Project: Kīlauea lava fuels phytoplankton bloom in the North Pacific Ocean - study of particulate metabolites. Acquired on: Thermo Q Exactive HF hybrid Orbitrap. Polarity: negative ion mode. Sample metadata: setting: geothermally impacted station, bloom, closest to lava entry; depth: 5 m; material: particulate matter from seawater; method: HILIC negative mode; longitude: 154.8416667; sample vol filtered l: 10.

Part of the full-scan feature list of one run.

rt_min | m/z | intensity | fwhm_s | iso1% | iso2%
9.58 | 232.800 | 1.3e5 | 12 | - | -
9.58 | 257.837 | 1.1e5 | 14 | - | -
9.58 | 172.830 | 8.0e4 | 8 | - | -
9.58 | 242.104 | 7.0e4 | 59 | - | -
9.59 | 132.899 | 1.3e5 | 16 | - | -
9.59 | 236.987 | 1.3e5 | 7 | - | -
9.59 | 121.051 | 8.0e4 | 8 | - | -
9.61 | 107.035 | 2.4e5 | 6 | - | -
9.61 | 170.833 | 1.1e5 | 14 | - | -
9.61 | 216.036 | 9.2e4 | 10 | - | -
9.61 | 61.998 | 8.8e4 | 9 | - | -
9.61 | 137.891 | 8.5e4 | 34 | - | -
9.61 | 235.800 | 7.3e4 | 16 | - | -
9.61 | 179.056 | 6.1e4 | 8 | - | -
9.62 | 60.957 | 1.8e5 | 34 | - | -
9.62 | 138.859 | 1.7e5 | 12 | - | -
9.62 | 234.990 | 1.5e5 | 9 | - | -
9.62 | 231.803 | 1.4e5 | 22 | - | -
9.62 | 182.930 | 1.4e5 | 15 | - | -
9.62 | 233.800 | 1.4e5 | 8 | - | -
9.62 | 260.834 | 1.3e5 | 8 | - | -
9.62 | 184.927 | 9.2e4 | 8 | - | -
9.62 | 170.913 | 9.1e4 | 25 | - | -
9.62 | 168.836 | 8.0e4 | 18 | - | -
9.62 | 137.940 | 6.4e4 | 77 | - | -
9.64 | 256.836 | 1.9e5 | 17 | - | -
9.64 | 252.839 | 1.5e5 | 14 | - | -
9.64 | 236.805 | 9.0e4 | 19 | - | -
9.64 | 238.802 | 7.9e4 | 7 | - | -
9.65 | 135.894 | 2.4e5 | 29 | - | -
9.65 | 255.838 | 1.4e5 | 17 | - | -
9.65 | 260.840 | 9.1e4 | 16 | - | -
9.65 | 228.905 | 6.1e4 | 8 | - | -
9.67 | 230.801 | 2.2e5 | 18 | - | -
9.67 | 61.027 | 1.4e5 | 14 | - | -
9.67 | 254.836 | 1.3e5 | 15 | - | -
9.67 | 186.891 | 6.2e4 | 16 | - | -
9.67 | 140.071 | 5.2e4 | 6 | - | -
9.69 | 166.835 | 3.6e5 | 18 | - | -
9.69 | 178.833 | 1.7e5 | 4 | - | -
